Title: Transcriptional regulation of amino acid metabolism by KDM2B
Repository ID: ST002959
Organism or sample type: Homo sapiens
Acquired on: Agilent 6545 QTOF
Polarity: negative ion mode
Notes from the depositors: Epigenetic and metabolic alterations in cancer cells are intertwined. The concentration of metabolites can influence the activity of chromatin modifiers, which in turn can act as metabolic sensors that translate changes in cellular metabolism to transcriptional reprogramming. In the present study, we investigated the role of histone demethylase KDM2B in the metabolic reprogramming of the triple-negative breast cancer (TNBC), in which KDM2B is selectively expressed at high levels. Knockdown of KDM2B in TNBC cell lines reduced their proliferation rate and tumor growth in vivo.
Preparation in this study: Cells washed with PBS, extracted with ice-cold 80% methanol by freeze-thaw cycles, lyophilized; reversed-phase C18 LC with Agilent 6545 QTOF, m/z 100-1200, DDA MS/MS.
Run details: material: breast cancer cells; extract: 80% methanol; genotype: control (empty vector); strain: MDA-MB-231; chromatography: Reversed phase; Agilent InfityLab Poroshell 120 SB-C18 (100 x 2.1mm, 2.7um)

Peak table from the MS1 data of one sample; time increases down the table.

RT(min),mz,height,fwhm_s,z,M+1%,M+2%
2.34,198.0737,2.4e5,5,-,-,-
2.34,190.0008,1.4e5,9,-,-,-
2.34,164.9560,1.2e5,28,-,-,-
2.34,229.0822,1.2e5,4,1,12,-
2.34,220.0645,1.1e5,4,-,-,-
2.34,202.0376,7.4e4,5,-,-,-
2.34,356.0685,6.9e4,5,-,-,-
2.34,401.0159,6.4e4,21,-,-,-
2.34,689.9962,5.1e4,6,-,-,-
2.35,258.1458,2.0e5,4,1,12,-
2.35,161.0252,1.8e5,7,-,-,-
2.35,166.0267,9.9e4,4,-,-,-
2.35,513.0977,9.7e4,5,1,23,-
2.35,98.9476,9.1e4,178,-,-,-
2.35,120.0143,5.6e4,6,-,-,-
2.35,180.9721,5.6e4,31,-,-,-
2.35,160.0970,5.4e4,2,-,-,-
2.35,234.0784,4.6e4,4,-,-,-
2.35,358.0682,4.1e4,7,-,-,-
2.35,156.0825,3.8e4,4,-,-,-
2.35,283.1643,3.7e4,4,-,-,-
2.36,144.0338,1.1e5,35,-,-,-
2.36,260.0454,4.4e4,6,-,-,-
2.36,196.0735,3.9e4,3,-,-,-
2.37,231.0983,1.0e5,5,1,10,-
2.37,170.8321,3.9e4,6,-,-,-
2.38,276.0172,8.3e4,7,-,-,-
2.38,626.1462,5.9e4,8,-,-,-
2.40,190.0170,2.7e5,6,-,-,-
2.41,309.1093,2.5e5,5,1,15,-
2.42,443.0706,7.4e4,4,1,18,-
2.42,235.0713,4.5e4,4,-,-,-
2.43,451.1023,2.4e5,4,1,15,4
2.43,441.0740,2.1e5,4,-,-,-
2.43,481.0918,1.1e5,4,1,18,-
2.43,348.0875,6.8e4,5,1,11,-
2.43,767.2362,5.3e4,3,1,46,-
2.43,446.1097,4.3e4,4,1,14,-
2.44,399.1091,1.0e5,6,1,16,-
2.44,246.0614,5.3e4,5,-,-,-
2.44,235.9259,4.4e4,6,-,-,-
2.45,197.8069,3.7e5,4,1,3,48
2.45,195.8100,2.9e5,4,-,-,-
2.48,160.0605,1.6e5,5,-,-,-
2.48,252.0879,1.4e5,6,1,14,-
2.48,506.1560,6.2e4,7,1,22,-
2.48,678.0975,4.7e4,8,1,24,-
2.48,198.9172,4.6e4,6,-,-,-
2.49,292.0432,1.1e5,7,-,-,-
2.49,359.0925,8.6e4,5,1,16,-
2.50,190.9975,2.4e5,9,-,-,-
2.50,174.0444,9.2e4,25,-,-,-
2.50,202.0376,6.5e4,6,-,-,-
2.50,328.0203,3.9e4,6,1,13,44
2.51,176.0362,2.7e5,139,-,-,-
2.51,146.0254,1.3e5,14,-,-,-
2.51,192.0330,1.2e5,5,-,-,-
2.51,203.0338,9.5e4,6,-,-,-
2.51,205.0516,7.1e4,58,-,-,-
2.51,173.0448,7.0e4,4,-,-,-
2.51,260.0455,6.8e4,6,-,-,-
2.51,217.0345,5.3e4,6,-,-,-
2.51,283.1645,5.0e4,5,1,12,-
2.51,284.0251,4.9e4,7,-,-,-
2.51,265.9886,4.3e4,7,-,-,-
2.51,198.0739,2.6e5,6,-,-,-
2.51,161.0252,1.9e5,4,-,-,-
2.51,172.0606,1.8e5,5,-,-,-
2.51,147.0096,1.5e5,22,-,-,-
2.51,207.0313,1.0e5,93,-,-,-
2.51,433.1944,8.4e4,5,1,22,-
2.51,295.0423,4.6e4,6,-,-,-
2.51,123.0091,4.3e4,19,-,-,-
2.51,234.0784,4.2e4,3,-,-,-
2.51,361.1066,3.8e4,5,-,-,-
2.53,190.0010,1.9e5,4,-,-,-
2.53,158.0132,1.2e5,53,-,-,-
2.53,162.9853,8.0e4,37,-,-,-
2.53,156.0654,5.1e4,4,-,-,-
2.53,689.9968,5.1e4,6,1,30,-
2.53,226.0525,4.7e4,4,-,-,-
2.53,162.0412,1.4e5,3,-,-,-
2.53,199.0717,1.1e5,4,-,-,-
2.53,276.0171,9.6e4,7,1,12,12
2.53,251.1039,7.0e4,5,-,-,-
2.53,286.0542,4.9e4,5,-,-,-
2.55,196.0722,2.9e5,4,-,-,-
2.56,453.0763,7.7e4,6,1,19,12
2.56,279.0656,3.8e4,6,-,-,-
2.57,173.0058,8.1e4,20,-,-,-
2.58,146.0447,1.4e5,4,-,-,-
2.58,485.1016,1.3e5,4,1,16,6
2.58,290.0887,4.8e4,6,1,15,-
2.61,305.0453,2.2e5,7,-,-,-
2.61,174.0081,6.0e4,9,-,-,-
2.62,237.0878,4.7e4,4,-,-,-
2.64,506.1558,7.9e4,5,1,21,-
2.65,133.0494,2.8e5,5,-,-,-
2.65,359.0923,5.6e4,5,-,-,-
2.67,293.0816,1.2e5,4,-,-,-
2.68,277.0861,1.4e5,3,1,11,7
2.68,164.9264,7.4e4,5,-,-,-
2.69,364.1191,9.7e4,4,1,15,-
2.69,207.8360,5.5e4,5,-,-,-
2.69,98.0233,3.6e5,7,-,-,-
2.69,160.0240,1.5e5,6,-,-,-
2.69,205.8391,5.4e4,8,-,-,-
2.70,202.1078,1.6e5,7,-,-,-
2.70,273.0727,5.6e4,4,-,-,-
2.70,213.8885,4.9e4,9,-,-,-
2.71,568.1395,7.8e4,4,1,20,7
2.71,360.1275,4.5e4,16,1,19,-
2.73,317.0986,3.0e5,5,1,17,2
2.73,337.0451,1.7e5,5,1,11,-
2.73,286.0507,1.3e5,5,1,10,-
2.73,129.0545,1.2e5,36,-,-,-
2.74,683.1674,1.0e5,5,1,34,11
2.74,394.0914,4.3e4,5,-,-,-
2.75,757.2020,2.3e5,4,1,30,13
2.75,436.0564,1.3e5,5,1,17,36
2.75,476.0770,1.2e5,5,1,18,-
2.75,779.1869,7.4e4,4,1,30,14
2.75,468.0672,5.9e4,5,1,11,-
2.75,416.0543,4.3e4,5,1,13,-
2.76,212.0557,4.3e4,5,-,-,-
2.76,415.2308,3.7e4,4,-,-,-
2.77,259.1303,3.6e5,4,1,13,-
2.77,414.0748,8.1e4,5,1,20,-
2.77,482.1457,6.0e4,6,1,19,-
2.77,556.0406,4.1e4,5,1,21,-
2.78,479.0915,7.6e4,5,1,21,13
2.79,184.0606,1.0e5,6,-,-,-
2.82,235.0719,4.6e4,3,-,-,-
2.82,226.8840,3.9e4,6,-,-,-
2.83,102.0182,1.5e5,7,-,-,-
2.84,116.9273,1.2e5,6,-,-,-
2.85,328.1172,1.3e5,17,-,-,-
2.85,498.0426,6.3e4,6,1,14,-
2.85,330.1137,4.0e4,16,-,-,-
2.85,545.1684,3.8e4,6,1,24,-
2.86,201.1236,2.1e5,4,-,-,-
2.88,219.0769,2.5e5,4,1,11,-
2.88,302.0519,1.2e5,9,1,15,-
2.88,194.0347,8.8e4,50,-,-,-
2.89,164.9264,7.7e4,11,-,-,-
2.90,178.9995,1.2e5,98,-,-,-
2.90,356.0691,6.3e4,4,1,14,37
2.91,144.0654,2.9e5,4,-,-,-
2.92,506.1555,6.9e4,5,-,-,-
2.92,207.8361,5.1e4,10,-,-,-
2.93,102.9553,1.8e5,77,-,-,-
2.93,193.0155,4.8e4,52,-,-,-
2.95,307.0604,3.9e4,5,-,-,-
2.97,298.0698,2.4e5,5,1,11,-
2.97,325.0319,2.1e5,5,1,10,29
2.97,343.0895,1.9e5,5,1,14,-
2.97,571.1314,1.7e5,4,1,22,28
2.97,557.1368,8.8e4,4,-,-,-
2.97,330.0693,8.8e4,4,-,-,-
2.97,397.0318,4.2e4,5,-,-,-
2.98,129.0181,2.6e5,6,-,-,-
2.98,365.0501,1.9e5,5,1,10,-
2.98,302.0658,1.5e5,4,-,-,-
2.98,313.0791,1.3e5,5,-,-,-
2.98,550.1650,1.0e5,4,1,22,-
2.98,174.0081,6.2e4,13,-,-,-
2.98,351.0353,5.1e4,4,-,-,-
2.98,479.0910,4.9e4,5,1,20,-
2.98,357.1049,4.7e4,5,-,-,-
2.98,534.1700,4.0e4,4,-,-,-
2.99,318.0609,3.2e5,5,1,9,29
2.99,328.0895,1.7e5,4,-,-,-
2.99,350.0718,7.9e4,4,-,-,-
2.99,586.1420,7.0e4,4,1,21,-
2.99,358.1002,4.8e4,4,-,-,-
2.99,596.1712,3.9e4,4,-,-,-
2.99,447.1192,3.6e4,5,-,-,-
3.01,360.0722,2.9e5,4,1,12,-
3.01,507.1397,6.8e4,4,1,20,-
3.01,380.0622,4.4e4,4,-,-,-
3.02,460.1139,6.3e4,4,1,20,-
3.03,285.0316,1.5e5,5,1,10,34
3.03,667.1717,9.9e4,7,1,33,12
3.03,376.0666,5.6e4,4,-,-,-
3.03,251.0509,4.8e4,4,-,-,-
3.04,215.0668,5.7e4,5,-,-,-
3.05,187.1081,7.9e4,5,-,-,-
3.05,245.1142,7.1e4,4,1,13,-
3.05,449.1052,6.6e4,5,1,15,-
3.05,489.1295,5.1e4,5,1,24,-
3.06,260.0208,3.7e5,5,1,9,7
3.06,249.9923,2.4e5,5,-,-,-
3.06,158.0447,2.4e5,5,-,-,-
3.06,224.0232,2.3e5,5,-,-,-
3.06,160.0605,1.6e5,5,-,-,-
3.06,228.0098,1.5e5,6,-,-,-
3.06,290.0101,1.2e5,5,-,-,-
3.06,218.0296,1.0e5,6,-,-,-
3.06,251.9892,8.1e4,6,1,16,-
3.06,407.0570,7.9e4,3,1,19,-
3.06,208.0278,7.7e4,3,-,-,-
3.06,296.0254,7.7e4,6,-,-,-
3.06,276.0356,6.4e4,5,-,-,-
3.07,352.8749,2.6e5,6,1,8,103
3.07,316.8978,1.8e5,7,1,9,77
3.07,356.8694,9.1e4,6,1,9,10
3.07,255.0293,5.4e4,6,-,-,-
3.07,230.0068,5.3e4,6,-,-,-
3.08,174.0761,9.9e4,2,-,-,-
3.08,294.1099,5.7e4,5,-,-,-
3.10,579.0284,2.9e5,89,-,-,-
3.10,247.0390,8.0e4,6,-,-,-
3.11,540.1506,1.3e5,6,1,25,-
3.11,165.0204,7.7e4,10,-,-,-
3.12,396.0637,1.3e5,5,1,21,39
3.12,382.0692,7.5e4,5,1,12,-
3.12,295.0965,6.1e4,5,-,-,-
3.12,182.0448,4.3e4,4,-,-,-
3.13,202.1078,1.5e5,6,-,-,-
3.13,373.0997,1.3e5,5,1,16,-
3.13,428.2156,4.8e4,5,1,29,-
3.14,251.1038,1.4e5,4,1,13,-
3.14,222.0437,1.4e5,4,-,-,-
3.14,479.0924,6.8e4,4,1,18,10
3.15,371.1937,4.1e4,6,1,16,-
3.17,162.8380,6.6e4,61,-,-,-
3.17,309.1132,6.6e4,5,1,15,-
3.18,418.0925,8.2e4,3,1,14,-
3.18,207.8360,5.9e4,5,-,-,-
3.18,430.1405,3.6e4,6,1,15,-
3.19,201.8015,9.7e4,60,-,-,-
3.19,235.9260,8.1e4,58,-,-,-
3.19,205.8391,5.6e4,42,-,-,-
3.19,127.0388,4.0e4,9,-,-,-
3.20,378.0981,6.8e4,5,1,14,-
3.20,160.8407,6.5e4,61,-,-,-
3.21,164.9263,8.2e4,7,-,-,-
3.22,193.8146,5.0e4,48,-,-,-
3.23,142.0497,3.0e5,5,-,-,-
3.23,396.0542,9.4e4,4,1,14,7
3.23,467.0911,5.6e4,4,1,18,12
3.24,308.1258,3.2e5,4,1,16,2
3.25,328.0456,2.4e5,4,1,11,-
3.25,130.0497,1.9e5,8,-,-,-
3.25,158.0133,9.5e4,59,-,-,-
3.27,187.1080,3.6e5,4,1,8,-
3.27,306.0763,1.2e5,6,1,12,-
3.27,519.0836,9.1e4,5,1,14,-
3.28,477.1664,2.1e5,4,1,20,-
3.28,580.0310,5.6e4,90,-,-,-
3.28,604.9053,3.9e4,74,-,-,-
3.30,116.9273,1.7e5,18,-,-,-
3.30,190.9277,1.2e5,4,-,-,-
3.30,113.9875,5.3e4,29,-,-,-
3.31,664.1191,2.4e5,6,1,23,6
3.31,734.1254,4.3e4,4,1,36,-
3.32,308.0450,1.8e5,4,-,-,-
3.32,507.1395,5.4e4,4,1,27,-
3.32,326.1362,4.2e4,25,-,-,-
3.33,216.0873,3.4e5,4,1,10,-
3.33,207.8360,5.5e4,24,-,-,-
3.33,281.1147,4.4e4,4,1,17,-
3.35,251.1038,1.9e5,4,-,-,-
3.35,190.9974,1.3e5,11,-,-,-
3.35,485.6162,3.9e4,5,2,55,-
3.37,180.0656,7.7e4,5,1,8,-
3.37,593.1345,6.6e4,5,1,23,7
3.39,554.1241,8.6e4,4,1,19,-
3.40,222.0402,1.4e5,5,1,12,-
3.40,147.0096,1.3e5,58,-,-,-
3.41,231.0442,3.4e5,4,1,8,-
3.41,295.0940,2.5e5,4,1,14,-
3.41,215.1394,1.4e5,4,-,-,-
3.41,185.0561,7.4e4,4,-,-,-
3.42,220.0281,6.6e4,5,-,-,-
3.43,309.1094,2.8e5,5,1,14,2
3.43,316.1513,9.6e4,4,-,-,-
3.44,422.0881,5.1e4,4,1,13,-
3.45,477.1663,1.6e5,4,1,22,-
3.46,349.0910,5.7e4,4,-,-,-
3.47,198.9358,1.2e5,73,-,-,-
3.47,183.0266,1.0e5,7,1,7,-
3.48,325.1082,4.3e4,5,-,-,-
3.48,205.0349,7.4e4,2,-,-,-
3.49,283.0763,4.8e4,4,-,-,-
3.50,479.0923,4.9e4,5,1,21,-
3.51,223.8484,5.3e4,40,-,-,-
3.51,365.1359,5.8e4,4,1,20,-
3.51,221.8510,5.6e4,40,-,-,-
3.51,233.0964,4.8e4,4,-,-,-
3.51,180.8987,3.9e4,48,-,-,-
3.53,249.0548,2.2e5,4,1,8,5
3.53,292.1309,2.0e5,4,1,14,-
3.53,405.1088,5.1e4,4,-,-,-
3.54,507.1395,1.1e5,4,1,23,-
3.54,625.1605,7.6e4,5,1,30,15
3.55,571.1312,5.2e4,4,1,15,-
3.57,381.1306,4.4e4,4,1,17,-
3.58,392.1145,2.5e5,4,1,18,4
3.60,265.1195,1.6e5,4,1,13,-
3.60,399.1998,6.4e4,4,1,16,-
3.61,230.5296,1.4e5,5,1,3,-
3.61,271.0477,4.3e4,171,-,-,-
3.62,283.0686,1.1e5,3,1,9,-
3.62,734.1262,4.0e4,3,1,29,-
3.64,279.0984,3.7e5,4,1,14,-
3.64,330.1309,9.3e4,5,1,11,-
3.64,306.0585,4.9e4,3,-,-,-
3.65,497.1033,8.3e4,4,1,19,9
3.67,185.0561,2.4e5,4,1,9,-
3.67,258.1459,2.0e5,4,1,14,-
3.67,197.0559,1.4e5,4,1,10,-
3.68,231.0442,3.5e5,4,1,10,-
3.68,190.9277,1.2e5,16,-,-,-
3.68,520.1002,5.7e4,8,2,40,-
3.68,438.1518,4.9e4,4,-,-,-
3.68,287.0340,1.4e5,4,-,-,-
3.68,277.0864,8.8e4,4,-,-,-
3.68,293.0816,4.4e4,4,-,-,-
3.68,316.8988,3.9e4,4,-,-,-
3.69,190.0170,2.1e5,5,-,-,-
3.69,114.0547,1.2e5,4,-,-,-
3.70,417.1090,1.3e5,4,1,18,5
3.70,112.0390,6.0e4,6,-,-,-
3.70,352.8748,4.4e4,5,1,10,104
3.70,260.0207,4.3e4,5,-,-,-
3.72,202.1078,3.8e5,5,-,-,-
3.73,165.0205,1.2e5,31,-,-,-
3.73,207.9306,4.1e4,8,-,-,-
3.74,283.0686,5.3e4,4,-,-,-
3.74,329.0992,3.9e4,4,-,-,-
3.76,358.1261,1.7e5,4,1,14,-
3.76,233.0964,1.3e5,4,-,-,-
3.76,376.1185,1.1e5,4,1,18,-
3.76,476.1471,3.6e4,4,-,-,-
3.77,683.1673,4.8e4,4,1,24,-
3.78,369.1780,5.2e4,4,1,19,-
3.78,595.1505,3.8e4,5,1,29,-
3.79,481.1081,5.3e4,5,1,20,-
3.81,117.0543,2.9e5,4,-,-,-
3.81,88.0025,5.8e4,122,-,-,-
3.81,374.1571,3.9e4,4,1,18,-
3.82,217.0345,2.5e5,5,-,-,-
3.82,180.0657,2.2e5,3,-,-,-
3.82,214.0718,2.2e5,3,-,-,-
3.82,294.0298,2.0e5,5,1,12,-
3.82,161.0252,1.9e5,86,-,-,-
3.82,190.9975,1.8e5,8,-,-,-
3.82,100.0074,1.3e5,167,-,-,-
3.82,146.0254,1.2e5,109,-,-,-
3.82,144.0338,1.2e5,121,-,-,-
3.82,203.0338,1.2e5,9,-,-,-
3.82,310.0019,8.3e4,7,-,-,-
3.82,196.0605,7.9e4,4,-,-,-
3.82,235.0220,6.9e4,5,-,-,-
3.82,200.0477,6.7e4,5,-,-,-
3.82,212.0923,6.1e4,4,-,-,-
3.82,278.0816,5.7e4,2,-,-,-
3.82,318.0097,5.1e4,7,1,17,-
3.82,143.0701,4.5e4,6,-,-,-
3.82,492.2474,4.2e4,3,1,28,-
3.82,277.0859,4.1e4,3,-,-,-
3.82,474.0740,3.7e4,5,1,18,-
3.83,219.0269,3.8e5,5,1,14,12
3.83,147.0442,1.8e5,3,-,-,-
3.83,190.0182,1.7e5,3,-,-,-
3.83,262.0378,1.4e5,8,-,-,-
3.83,263.0343,1.2e5,5,1,24,19
3.83,222.0300,1.1e5,6,-,-,-
3.83,202.0376,1.1e5,6,-,-,-
3.83,329.1505,1.0e5,3,1,22,-
3.83,261.0420,9.7e4,6,-,-,-
3.83,210.0765,9.7e4,4,1,12,-
3.83,351.1334,9.6e4,4,1,18,-
3.83,429.0764,8.9e4,5,1,28,14
3.83,734.1261,8.8e4,6,1,40,9
3.83,174.0084,7.2e4,113,-,-,-
3.83,188.0214,6.9e4,5,-,-,-
3.83,413.1042,6.5e4,4,1,17,-
3.83,300.0467,5.5e4,5,-,-,-
3.83,160.0288,5.2e4,58,-,-,-
3.83,216.0379,5.1e4,5,-,-,-
3.83,135.0094,5.0e4,104,-,-,-
3.83,248.0329,5.0e4,5,-,-,-
3.83,209.0278,4.7e4,4,-,-,-
3.83,149.0060,4.7e4,6,-,-,-
3.83,187.0603,4.4e4,27,-,-,-
3.83,268.0635,4.0e4,4,-,-,-
3.83,284.0012,3.9e4,6,-,-,-
3.83,723.9784,3.9e4,5,1,44,-
3.83,224.0271,3.8e4,5,-,-,-
3.83,259.0487,3.6e4,42,-,-,-
3.84,291.1024,1.0e5,4,-,-,-
3.84,234.0255,7.5e4,8,-,-,-
3.84,302.1354,3.9e4,4,-,-,-
3.84,231.0871,3.6e4,11,-,-,-
3.85,244.1298,1.7e5,4,-,-,-
3.85,241.0105,4.6e4,20,-,-,-
3.85,509.1386,4.6e4,3,1,18,-
3.87,328.1147,5.5e4,4,-,-,-
